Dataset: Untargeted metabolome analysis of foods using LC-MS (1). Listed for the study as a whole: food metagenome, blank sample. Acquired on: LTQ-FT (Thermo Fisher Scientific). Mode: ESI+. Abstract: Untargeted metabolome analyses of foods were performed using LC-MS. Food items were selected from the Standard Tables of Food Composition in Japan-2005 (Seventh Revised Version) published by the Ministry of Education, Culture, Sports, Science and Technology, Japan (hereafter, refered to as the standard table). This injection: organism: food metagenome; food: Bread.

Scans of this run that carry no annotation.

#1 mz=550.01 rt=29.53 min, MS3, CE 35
data <- data.frame(mass = c(540.836, 538.554, 512.214, 537.849, 519.485, 534.732, 506.645, 365.245, 493.219, 491.791, 531.299, 225.858, 543.730, 476.607, 507.400, 512.922, 500.870, 509.086, 450.465, 253.657, 497.459, 437.050),
  intensity = c(1000, 981, 822, 679, 367, 321, 316, 290, 263, 260, 223, 198, 186, 163, 150, 148, 130, 118, 117, 113, 111, 110))

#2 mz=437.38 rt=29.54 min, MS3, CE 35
data <- data.frame(mass = c(426.047, 412.702, 422.738, 421.662, 348.704, 416.858, 373.330, 430.406, 409.961, 400.724, 423.599, 380.671, 324.282),
  intensity = c(1000, 621, 330, 301, 128, 104, 76, 57, 57, 55, 52, 51, 46))

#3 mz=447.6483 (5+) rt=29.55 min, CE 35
data <- data.frame(mass = c(549.973, 437.375, 526.540, 412.725, 522.121, 489.315, 1939.774, 583.104, 380.569, 506.858, 620.607, 1972.898, 1975.253, 555.381, 1979.269, 494.456, 1914.413, 1977.815, 1958.053, 1943.148, 465.715, 546.451),
  intensity = c(1000, 826, 570, 441, 290, 242, 188, 184, 149, 140, 140, 127, 117, 103, 101, 99, 80, 78, 75, 74, 71, 69))

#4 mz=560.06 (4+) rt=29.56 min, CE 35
data <- data.frame(mass = c(701.899, 583.138, 620.801, 659.039, 526.727, 658.392, 551.092, 550.176, 695.881, 1972.949),
  intensity = c(1000, 407, 406, 224, 174, 117, 104, 87, 75, 41))

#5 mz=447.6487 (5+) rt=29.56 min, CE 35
data <- data.frame(mass = c(437.303, 549.972, 1987.096, 526.487, 412.728, 1996.865, 1892.947, 380.403, 522.023, 582.956, 506.970, 489.354, 1966.740, 555.179, 494.131, 620.687, 1966.067, 432.880, 1995.126, 430.391, 1998.012, 588.402),
  intensity = c(1000, 997, 848, 705, 421, 396, 387, 288, 263, 252, 225, 218, 185, 178, 167, 141, 121, 120, 119, 107, 98, 89))

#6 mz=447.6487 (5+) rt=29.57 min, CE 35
data <- data.frame(mass = c(437.407, 550.055, 526.623, 412.705, 489.257, 1990.881, 522.177, 380.419, 555.355, 430.576, 620.891, 1913.541, 435.411, 438.469, 506.921, 582.941, 1969.853, 469.815, 490.157, 461.423, 494.237, 373.512),
  intensity = c(1000, 931, 494, 383, 237, 219, 213, 156, 131, 129, 116, 116, 108, 106, 104, 91, 91, 87, 87, 77, 73, 69))

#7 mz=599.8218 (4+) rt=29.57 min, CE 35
data <- data.frame(mass = c(755.824, 674.729, 636.960, 712.831, 749.887, 586.796, 567.196, 1950.751, 1920.415, 562.694, 668.820, 631.153, 582.565, 743.822, 591.210, 706.659, 737.704, 560.912, 579.098, 555.084, 637.632, 559.682),
  intensity = c(1000, 516, 438, 383, 346, 292, 225, 201, 157, 134, 133, 125, 119, 118, 110, 77, 77, 69, 68, 67, 61, 60))

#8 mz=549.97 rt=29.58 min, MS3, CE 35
data <- data.frame(mass = c(538.054, 540.723, 532.435, 535.156, 534.501, 487.413, 493.064, 529.943, 538.965, 431.759, 467.913, 437.595, 365.878, 543.894, 494.596, 450.595, 498.123, 523.458, 308.758, 506.665, 492.079, 428.998),
  intensity = c(1000, 457, 397, 341, 326, 276, 268, 232, 214, 211, 186, 178, 177, 163, 137, 107, 107, 105, 93, 93, 80, 79))

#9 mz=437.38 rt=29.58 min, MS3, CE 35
data <- data.frame(mass = c(426.125, 421.784, 412.795, 380.527, 423.223, 424.757, 429.106, 341.474, 410.086, 388.033, 430.481, 428.412, 334.035, 405.122, 299.237, 411.282, 325.239, 342.812),
  intensity = c(1000, 642, 502, 304, 275, 229, 208, 139, 126, 124, 103, 86, 64, 50, 48, 46, 46, 45))

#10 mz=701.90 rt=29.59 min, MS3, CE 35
data <- data.frame(mass = c(690.055, 663.382, 668.724, 684.424, 658.549, 644.848, 653.084, 639.144, 680.955, 687.569, 620.550, 686.603, 644.073, 614.609, 692.334, 623.960, 664.282, 587.669, 647.200, 685.607, 625.525, 654.927),
  intensity = c(1000, 901, 698, 673, 525, 335, 332, 316, 311, 307, 302, 291, 287, 257, 257, 239, 238, 234, 200, 182, 177, 170))

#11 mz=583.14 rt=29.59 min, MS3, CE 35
data <- data.frame(mass = c(571.468, 574.200, 550.570, 526.707, 573.543, 567.794, 545.170, 519.561, 549.814, 506.690, 535.220, 520.552, 532.766, 568.593, 572.337, 355.216, 454.338, 365.483, 562.503, 480.371, 540.086, 524.654),
  intensity = c(1000, 512, 361, 329, 264, 166, 145, 141, 136, 135, 120, 108, 80, 79, 76, 67, 65, 60, 56, 55, 51, 47))

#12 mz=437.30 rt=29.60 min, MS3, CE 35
data <- data.frame(mass = c(426.003, 421.652, 412.505, 410.294, 408.363, 341.670, 229.052, 431.049, 365.507, 413.163, 422.417, 398.690, 378.228, 332.589, 323.953, 227.185),
  intensity = c(1000, 343, 295, 235, 171, 129, 117, 94, 67, 67, 61, 61, 60, 59, 52, 47))

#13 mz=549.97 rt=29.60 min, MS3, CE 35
data <- data.frame(mass = c(538.140, 529.056, 437.229, 493.162, 532.220, 534.633, 540.947, 506.697, 480.311, 481.789, 542.750, 501.299, 477.957, 299.472, 513.166, 507.626, 500.548),
  intensity = c(1000, 273, 191, 157, 150, 149, 139, 137, 113, 99, 76, 73, 59, 56, 50, 47, 44))

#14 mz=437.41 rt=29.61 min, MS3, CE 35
data <- data.frame(mass = c(426.047, 412.712, 421.733, 409.162, 373.411, 423.162, 428.219, 376.130, 431.404, 380.528, 348.877, 430.501, 348.104, 323.847, 427.280, 405.420, 388.025),
  intensity = c(1000, 821, 756, 160, 154, 134, 100, 79, 76, 75, 69, 66, 64, 54, 50, 49, 47))

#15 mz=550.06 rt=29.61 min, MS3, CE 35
data <- data.frame(mass = c(538.103, 507.155, 540.519, 497.928, 517.422, 520.553, 365.600, 494.120, 518.699, 532.123, 478.083, 493.337, 426.434, 534.488, 437.052, 511.908, 487.493, 529.092, 513.215, 519.389, 309.385, 542.573),
  intensity = c(1000, 363, 333, 222, 220, 191, 179, 160, 147, 142, 132, 129, 124, 122, 121, 116, 116, 93, 89, 89, 87, 81))

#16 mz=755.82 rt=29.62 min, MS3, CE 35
data <- data.frame(mass = c(743.877, 737.846, 701.862, 731.867, 727.897, 715.554, 713.911, 716.207, 722.084, 695.757, 723.951, 711.748, 710.163, 719.602, 700.643, 709.334, 659.314, 616.501, 707.524, 734.122, 740.460, 680.849),
  intensity = c(1000, 855, 498, 347, 185, 182, 172, 113, 105, 90, 88, 83, 76, 65, 55, 54, 51, 48, 47, 46, 43, 43))

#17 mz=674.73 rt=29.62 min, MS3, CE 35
data <- data.frame(mass = c(662.650, 620.919, 625.610, 638.779, 632.619, 641.224, 594.610, 644.906, 572.833, 616.049, 628.436, 631.255, 647.102, 634.835, 657.194, 563.086, 624.806, 574.560, 398.145, 426.179, 664.659, 357.145),
  intensity = c(1000, 977, 855, 696, 657, 647, 502, 444, 383, 364, 361, 334, 285, 278, 252, 220, 203, 195, 169, 165, 160, 73))

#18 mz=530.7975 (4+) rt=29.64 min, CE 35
data <- data.frame(mass = c(620.775, 658.767, 583.106, 494.450, 1998.405, 1954.858, 1966.350, 1982.840, 550.004, 1953.307, 519.713, 1963.892, 1995.074, 431.859, 614.633, 1993.943),
  intensity = c(1000, 750, 595, 237, 189, 156, 114, 104, 98, 98, 79, 70, 68, 52, 51, 43))

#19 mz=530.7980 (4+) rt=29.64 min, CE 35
data <- data.frame(mass = c(620.652, 658.693, 582.954, 494.406, 519.731, 1870.514, 549.965, 1911.691, 465.645, 1961.908, 1812.780, 1931.560, 1955.698, 1981.096, 262.190, 1966.428, 522.399, 431.844, 1988.212, 1928.031),
  intensity = c(1000, 713, 619, 232, 126, 115, 109, 101, 72, 70, 67, 64, 60, 60, 57, 54, 50, 48, 43, 41))

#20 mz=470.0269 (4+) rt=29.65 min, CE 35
data <- data.frame(mass = c(583.014, 549.997, 526.628, 437.442, 412.741, 430.621, 554.451, 527.526, 498.384, 558.937),
  intensity = c(1000, 580, 488, 290, 115, 93, 73, 68, 47, 44))

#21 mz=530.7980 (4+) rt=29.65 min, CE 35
data <- data.frame(mass = c(620.785, 658.926, 583.087, 1994.102, 1824.651, 494.413, 1983.395, 1971.672, 1974.968, 519.931, 550.032, 1987.565, 465.694, 1944.168, 1989.153, 1972.289, 437.527),
  intensity = c(1000, 628, 608, 304, 180, 169, 92, 80, 79, 76, 73, 67, 67, 55, 47, 41, 40))

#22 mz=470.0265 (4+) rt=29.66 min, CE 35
data <- data.frame(mass = c(583.055, 549.894, 526.647, 437.405, 430.450, 412.737, 1861.425, 498.416, 558.913, 582.321, 554.230, 527.368, 506.989),
  intensity = c(1000, 668, 667, 351, 125, 121, 111, 89, 71, 63, 62, 60, 51))

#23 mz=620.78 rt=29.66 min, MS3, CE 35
data <- data.frame(mass = c(587.738, 583.034, 608.986, 611.331, 581.995, 563.916, 605.455, 577.967, 577.181, 606.128, 545.115, 519.469, 497.911, 355.375, 599.169, 549.789, 611.960, 603.303, 254.347, 575.251, 533.893, 545.847),
  intensity = c(1000, 640, 606, 451, 448, 200, 199, 191, 146, 116, 113, 103, 100, 100, 99, 91, 83, 74, 66, 62, 60, 57))

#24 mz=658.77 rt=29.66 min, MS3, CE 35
data <- data.frame(mass = c(647.197, 583.305, 582.678, 621.281, 620.650, 614.962, 549.904, 587.953, 648.084, 625.724, 573.744, 519.490, 600.505, 637.963, 649.215, 611.895, 577.084, 567.337, 596.012, 613.950, 602.161, 634.903),
  intensity = c(1000, 907, 905, 803, 546, 439, 300, 251, 240, 172, 161, 158, 154, 150, 147, 145, 132, 131, 126, 119, 109, 99))

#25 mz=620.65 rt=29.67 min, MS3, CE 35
data <- data.frame(mass = c(611.239, 587.760, 583.044, 608.863, 581.853, 577.200, 564.017, 549.968, 519.471, 601.031, 577.969, 567.127, 521.315, 454.201, 588.420, 544.871, 572.655, 254.172, 589.398, 605.086, 571.597, 568.499),
  intensity = c(1000, 937, 840, 761, 461, 423, 333, 324, 293, 272, 242, 219, 151, 145, 145, 128, 122, 121, 118, 118, 112, 109))

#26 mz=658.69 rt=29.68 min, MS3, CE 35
data <- data.frame(mass = c(647.183, 620.683, 621.327, 582.887, 615.677, 625.976, 549.852, 614.572, 576.871, 643.617, 625.250, 588.029, 641.467, 609.495, 355.167, 573.745, 554.878, 644.344, 596.697, 586.785, 626.588, 519.341),
  intensity = c(1000, 744, 434, 339, 316, 224, 180, 158, 146, 136, 129, 121, 118, 117, 113, 112, 107, 96, 67, 67, 65, 52))

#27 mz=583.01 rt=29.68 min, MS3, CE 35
data <- data.frame(mass = c(573.680, 549.957, 567.848, 571.163, 540.145, 526.165, 545.003, 562.147, 574.348, 519.477, 464.179, 544.073, 539.112, 520.504, 483.463, 546.167, 365.620, 550.681, 501.717, 538.231, 534.187, 568.929),
  intensity = c(1000, 695, 566, 516, 503, 490, 454, 403, 396, 390, 310, 278, 248, 233, 204, 190, 176, 176, 164, 162, 150, 135))

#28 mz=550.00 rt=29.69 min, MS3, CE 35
data <- data.frame(mass = c(538.539, 507.061, 519.538, 540.721, 487.812, 534.796, 537.880, 493.027, 512.469, 543.863, 500.666, 498.194, 469.587, 486.873, 497.367, 532.632, 520.560, 438.017, 437.391, 501.603, 456.162, 530.385),
  intensity = c(1000, 467, 264, 235, 221, 191, 180, 143, 136, 130, 102, 102, 91, 80, 75, 71, 69, 67, 65, 63, 62, 59))

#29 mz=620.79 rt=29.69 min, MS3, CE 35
data <- data.frame(mass = c(587.712, 583.054, 611.429, 563.807, 609.487, 572.374, 608.779, 606.120, 519.425, 573.533, 454.333, 567.780, 553.584, 577.474, 604.167, 578.196, 581.688, 599.954, 588.632, 365.382, 605.379, 549.701),
  intensity = c(1000, 995, 819, 252, 229, 224, 203, 172, 151, 146, 134, 134, 116, 115, 114, 107, 96, 90, 77, 77, 76, 74))

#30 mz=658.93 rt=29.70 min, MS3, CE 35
data <- data.frame(mass = c(582.989, 620.524, 646.897, 621.405, 647.670, 602.051, 626.092, 577.096, 649.901, 644.175, 582.285, 587.910, 577.829, 519.369, 610.128, 615.904, 638.516, 641.390, 611.610, 578.565, 607.591, 454.461),
  intensity = c(1000, 870, 815, 667, 487, 406, 311, 310, 280, 263, 222, 166, 152, 151, 148, 126, 122, 115, 112, 102, 98, 98))

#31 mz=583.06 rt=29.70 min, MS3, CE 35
data <- data.frame(mass = c(573.621, 550.089, 571.237, 567.841, 540.316, 571.862, 544.994, 519.457, 534.257, 520.366, 365.376, 526.185, 550.851, 547.263, 355.339, 574.399, 491.343, 553.768, 351.597, 464.708, 226.086, 454.088),
  intensity = c(1000, 893, 688, 496, 338, 275, 233, 181, 147, 143, 135, 108, 107, 104, 99, 87, 87, 85, 78, 78, 77, 76))

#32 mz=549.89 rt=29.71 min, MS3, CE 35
data <- data.frame(mass = c(538.308, 487.310, 534.614, 497.791, 493.305, 540.538, 511.966, 474.772, 506.937, 437.628, 535.306, 387.773, 519.305, 544.029, 523.020, 529.174, 533.739, 532.597, 501.695, 450.424, 323.114, 513.221),
  intensity = c(1000, 463, 447, 441, 439, 420, 294, 256, 211, 191, 188, 181, 119, 109, 89, 87, 87, 83, 81, 76, 67, 63))

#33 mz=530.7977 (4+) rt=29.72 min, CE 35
data <- data.frame(mass = c(620.685, 658.809, 583.086, 1979.400, 494.465, 550.119, 1991.021, 1850.860, 1741.868, 1942.163, 520.133, 437.423, 1977.659),
  intensity = c(1000, 646, 573, 365, 173, 128, 106, 61, 50, 43, 43, 41, 40))

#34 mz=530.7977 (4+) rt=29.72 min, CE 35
data <- data.frame(mass = c(620.768, 658.822, 583.060, 494.437, 1913.721, 549.979, 519.688, 1981.621, 1994.939, 1940.266, 1985.874, 465.752, 522.461, 437.500),
  intensity = c(1000, 616, 611, 188, 118, 110, 97, 74, 59, 56, 54, 49, 45, 43))

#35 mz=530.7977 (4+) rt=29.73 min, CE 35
data <- data.frame(mass = c(620.820, 658.911, 583.083, 494.531, 1997.789, 519.694, 549.962, 1964.636, 1989.469, 465.813, 1972.223, 522.354, 431.984),
  intensity = c(1000, 721, 663, 188, 83, 80, 73, 72, 62, 59, 48, 43, 41))

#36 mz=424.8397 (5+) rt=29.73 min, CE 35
data <- data.frame(mass = c(412.578, 583.081, 549.983, 465.860, 380.469, 494.263, 437.526, 414.462, 403.208, 1888.154, 1982.158, 489.847, 408.688, 620.760, 577.157, 1999.756, 544.317, 372.950, 461.374, 469.873, 603.354, 506.775),
  intensity = c(1000, 802, 729, 627, 601, 555, 546, 430, 219, 205, 204, 195, 192, 158, 153, 152, 149, 147, 135, 134, 122, 120))

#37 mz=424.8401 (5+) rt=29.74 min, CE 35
data <- data.frame(mass = c(582.943, 549.945, 494.210, 412.547, 465.714, 380.382, 437.365, 414.375, 489.704, 403.228, 620.676, 506.898, 1989.958, 407.235, 1981.898, 406.327, 1994.570, 469.815, 408.369, 432.888, 577.125, 1992.479),
  intensity = c(1000, 796, 705, 683, 617, 480, 386, 344, 296, 274, 216, 214, 210, 206, 203, 198, 193, 179, 178, 176, 174, 171))

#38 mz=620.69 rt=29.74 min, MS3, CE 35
data <- data.frame(mass = c(583.042, 587.614, 609.173, 577.902, 611.340, 563.875, 549.904, 557.776, 519.471, 544.730, 581.862, 365.209, 605.694, 608.145, 554.317, 583.927, 530.250, 547.564, 463.504, 294.272, 488.962, 506.593),
  intensity = c(1000, 901, 531, 429, 423, 396, 312, 211, 205, 204, 204, 197, 125, 98, 84, 83, 75, 68, 64, 51, 51, 50))

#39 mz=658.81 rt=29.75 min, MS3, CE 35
data <- data.frame(mass = c(646.909, 620.718, 583.181, 649.413, 647.658, 582.527, 621.701, 587.820, 643.624, 615.266, 616.061, 338.000, 625.762, 519.563, 588.464, 602.067, 605.890, 539.422, 634.141, 597.521, 604.213, 427.072),
  intensity = c(1000, 837, 716, 357, 295, 260, 246, 217, 202, 176, 175, 147, 143, 140, 106, 101, 101, 100, 95, 91, 88, 84))

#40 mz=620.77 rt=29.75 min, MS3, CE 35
data <- data.frame(mass = c(582.973, 587.550, 588.271, 608.967, 611.197, 581.852, 605.691, 611.840, 519.518, 544.523, 573.556, 577.552, 609.926, 564.049, 576.824, 365.356, 454.376, 578.217, 521.069, 549.898, 226.099, 555.159),
  intensity = c(1000, 877, 642, 630, 541, 448, 376, 342, 264, 219, 211, 188, 184, 175, 168, 148, 121, 118, 97, 90, 88, 85))

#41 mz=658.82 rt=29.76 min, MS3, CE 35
data <- data.frame(mass = c(582.861, 620.372, 621.038, 647.026, 647.662, 625.539, 550.147, 615.663, 643.695, 649.527, 621.800, 614.867, 588.085, 602.221, 596.883, 577.600, 608.597, 562.208, 604.852, 583.592, 365.475, 611.462),
  intensity = c(1000, 709, 705, 705, 411, 335, 248, 241, 226, 215, 213, 174, 103, 101, 92, 91, 84, 82, 75, 68, 67, 65))

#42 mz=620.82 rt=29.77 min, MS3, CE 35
data <- data.frame(mass = c(587.658, 609.043, 582.864, 563.910, 611.249, 583.527, 605.873, 603.690, 519.404, 544.557, 611.903, 605.042, 578.388, 554.510, 562.578, 550.077, 588.583, 502.528, 599.883, 351.457, 568.419, 454.119),
  intensity = c(1000, 573, 546, 412, 380, 322, 304, 293, 289, 206, 166, 160, 159, 148, 136, 110, 100, 89, 83, 83, 77, 76))

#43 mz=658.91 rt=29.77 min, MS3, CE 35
data <- data.frame(mass = c(647.166, 582.848, 583.634, 643.462, 621.514, 620.698, 625.648, 642.366, 626.249, 561.971, 615.339, 577.156, 602.471, 564.907, 644.320, 578.053, 519.475, 591.569, 365.416, 355.245, 590.556, 502.182),
  intensity = c(1000, 642, 479, 363, 337, 335, 321, 259, 257, 251, 242, 230, 219, 179, 169, 165, 143, 132, 116, 114, 112, 112))

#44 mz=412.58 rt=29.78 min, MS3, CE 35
data <- data.frame(mass = c(380.515, 403.397, 401.886, 208.689, 340.467, 312.299, 348.690, 349.945, 398.415, 199.057, 397.459, 355.012),
  intensity = c(1000, 506, 263, 153, 101, 92, 78, 72, 71, 63, 47, 44))

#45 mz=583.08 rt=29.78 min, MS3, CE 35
data <- data.frame(mass = c(355.094, 577.095, 571.608, 534.582, 526.195, 519.488, 225.990, 507.162),
  intensity = c(1000, 929, 821, 801, 790, 698, 318, 156))

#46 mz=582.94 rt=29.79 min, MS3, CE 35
data <- data.frame(mass = c(550.086, 571.174, 544.365, 539.918, 565.458, 573.640, 548.034, 225.971, 465.363, 568.035, 266.234, 508.249, 519.497, 557.975, 562.573, 226.812, 258.089, 520.697, 571.893, 553.818, 355.482, 500.824),
  intensity = c(1000, 919, 538, 481, 405, 369, 240, 207, 195, 192, 180, 172, 162, 159, 155, 155, 132, 124, 117, 112, 111, 109))

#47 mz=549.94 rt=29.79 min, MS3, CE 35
data <- data.frame(mass = c(540.510, 538.196, 497.577, 365.430, 532.503, 459.536, 519.517, 437.509, 254.334, 515.638, 323.383, 506.840, 338.227, 303.195, 226.201, 355.220, 379.437, 436.248),
  intensity = c(1000, 987, 379, 350, 246, 168, 152, 144, 143, 134, 96, 93, 71, 64, 62, 62, 56, 55))

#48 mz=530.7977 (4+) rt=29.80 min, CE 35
data <- data.frame(mass = c(620.756, 658.843, 583.097, 1969.313, 494.431, 1917.733, 1975.982, 465.766, 550.106, 1950.163, 1954.676, 519.754, 262.246, 1931.161, 1963.915, 522.288, 495.211, 1925.351, 614.862, 669.231),
  intensity = c(1000, 782, 558, 288, 218, 123, 100, 81, 77, 71, 62, 60, 53, 51, 47, 44, 42, 42, 42, 41))

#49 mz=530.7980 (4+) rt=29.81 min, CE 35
data <- data.frame(mass = c(620.674, 658.737, 582.943, 1991.811, 494.307, 519.725, 1989.582, 550.012, 1921.453, 1984.616, 465.884, 614.902, 1888.178, 262.128, 431.843, 1903.512, 522.144, 652.764),
  intensity = c(1000, 814, 633, 334, 198, 163, 158, 110, 75, 75, 52, 51, 50, 47, 46, 45, 44, 40))

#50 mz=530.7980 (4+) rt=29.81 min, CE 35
data <- data.frame(mass = c(620.787, 658.906, 583.132, 494.455, 550.081, 1954.103, 519.780, 465.872, 1946.700, 431.773, 437.560),
  intensity = c(1000, 765, 625, 212, 84, 75, 74, 50, 45, 44, 44))

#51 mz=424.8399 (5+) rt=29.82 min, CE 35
data <- data.frame(mass = c(1891.505, 380.455, 582.992, 1850.333, 465.739, 414.618, 412.673, 550.051, 494.302, 1996.047, 1952.583, 1978.306, 1990.909, 437.483, 1804.031, 408.400, 1939.771, 1969.488, 1997.830, 577.271, 507.050, 1975.459),
  intensity = c(1000, 449, 399, 358, 357, 351, 337, 305, 298, 293, 263, 257, 249, 188, 185, 164, 148, 144, 138, 117, 105, 104))

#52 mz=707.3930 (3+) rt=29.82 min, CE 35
data <- data.frame(mass = c(1929.029, 658.830, 873.770, 620.703, 930.175, 695.974, 931.059, 696.682, 1979.789, 1951.097, 647.261, 1971.167, 1926.216, 824.318, 1853.912, 583.019, 1881.698, 921.159, 693.920, 692.826, 874.587, 653.014),
  intensity = c(1000, 535, 350, 304, 287, 251, 228, 159, 155, 155, 148, 145, 144, 108, 90, 78, 78, 73, 71, 68, 66, 60))

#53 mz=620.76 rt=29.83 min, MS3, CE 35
data <- data.frame(mass = c(587.869, 583.023, 611.343, 609.125, 610.168, 550.191, 577.582, 605.269, 564.261, 545.264, 544.146, 521.481, 520.320, 550.813, 578.245, 519.526, 454.103, 366.344, 573.842, 539.146, 598.606, 584.000),
  intensity = c(1000, 718, 502, 458, 281, 244, 243, 223, 222, 175, 175, 170, 162, 160, 144, 137, 126, 121, 121, 113, 112, 100))

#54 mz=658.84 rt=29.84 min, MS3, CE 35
data <- data.frame(mass = c(620.708, 647.134, 582.909, 625.914, 643.627, 649.271, 602.097, 621.532, 588.434, 577.099, 519.464, 638.008, 365.431, 647.997, 641.802, 586.249, 562.596, 590.335, 526.319, 501.185, 649.995, 615.214),
  intensity = c(1000, 869, 620, 403, 292, 218, 208, 156, 139, 133, 120, 113, 100, 90, 72, 65, 63, 59, 57, 56, 55, 54))

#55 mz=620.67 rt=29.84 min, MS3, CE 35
data <- data.frame(mass = c(587.557, 608.969, 581.572, 564.180, 599.721, 577.702, 582.768, 605.862, 601.572, 519.449, 365.439, 588.164, 611.177, 454.495, 488.378, 567.422, 554.666, 576.622, 558.460, 568.245, 612.186, 543.963),
  intensity = c(1000, 446, 385, 303, 290, 227, 226, 215, 193, 189, 175, 151, 143, 122, 120, 108, 76, 69, 63, 63, 61, 59))

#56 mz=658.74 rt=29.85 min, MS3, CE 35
data <- data.frame(mass = c(620.644, 583.079, 647.272, 586.614, 558.782, 643.616, 609.891, 649.114, 577.206, 587.900, 623.593, 625.979, 501.422, 649.970, 615.603, 602.146, 567.493, 356.969, 612.379, 629.377, 398.882, 300.422),
  intensity = c(1000, 353, 353, 274, 257, 235, 182, 163, 155, 149, 135, 122, 113, 91, 89, 76, 73, 73, 68, 64, 55, 51))

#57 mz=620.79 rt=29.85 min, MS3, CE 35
data <- data.frame(mass = c(587.734, 611.310, 582.795, 605.504, 609.009, 583.729, 550.322, 563.950, 577.106, 355.299, 587.130, 519.435, 612.203, 584.453, 521.492, 588.452, 600.205, 565.158, 577.862, 338.328, 578.970, 365.540),
  intensity = c(1000, 720, 637, 468, 409, 294, 274, 268, 163, 163, 158, 151, 141, 138, 112, 101, 97, 91, 88, 85, 75, 71))

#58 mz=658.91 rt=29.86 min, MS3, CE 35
data <- data.frame(mass = c(647.141, 582.914, 620.490, 621.212, 649.237, 647.779, 615.770, 583.608, 615.021, 602.424, 643.850, 612.119, 587.563, 550.412, 355.193, 626.271, 625.334, 545.431, 599.979, 420.879, 609.356, 644.530),
  intensity = c(1000, 901, 716, 401, 358, 334, 312, 282, 273, 240, 214, 190, 182, 171, 166, 149, 135, 135, 125, 112, 96, 93))

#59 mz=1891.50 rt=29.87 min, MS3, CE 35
data <- data.frame(mass = c(1760.673, 1864.269, 1267.499, 1277.412, 1834.642, 1812.786, 1809.395, 1852.868, 1769.021, 1838.870, 1833.063, 1132.702, 1841.730, 1357.432, 1885.978, 1649.650, 1803.959, 1676.881, 1862.475, 996.830, 1585.297, 1810.305),
  intensity = c(1000, 269, 232, 226, 217, 166, 147, 122, 112, 111, 107, 104, 100, 93, 83, 82, 65, 56, 54, 54, 54, 43))

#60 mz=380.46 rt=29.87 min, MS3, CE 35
data <- data.frame(mass = c(348.514, 369.057, 324.265, 373.707, 226.172, 365.503, 352.148, 366.387, 362.305, 341.442, 353.590, 363.396),
  intensity = c(1000, 764, 610, 448, 236, 152, 123, 93, 91, 48, 41, 40))
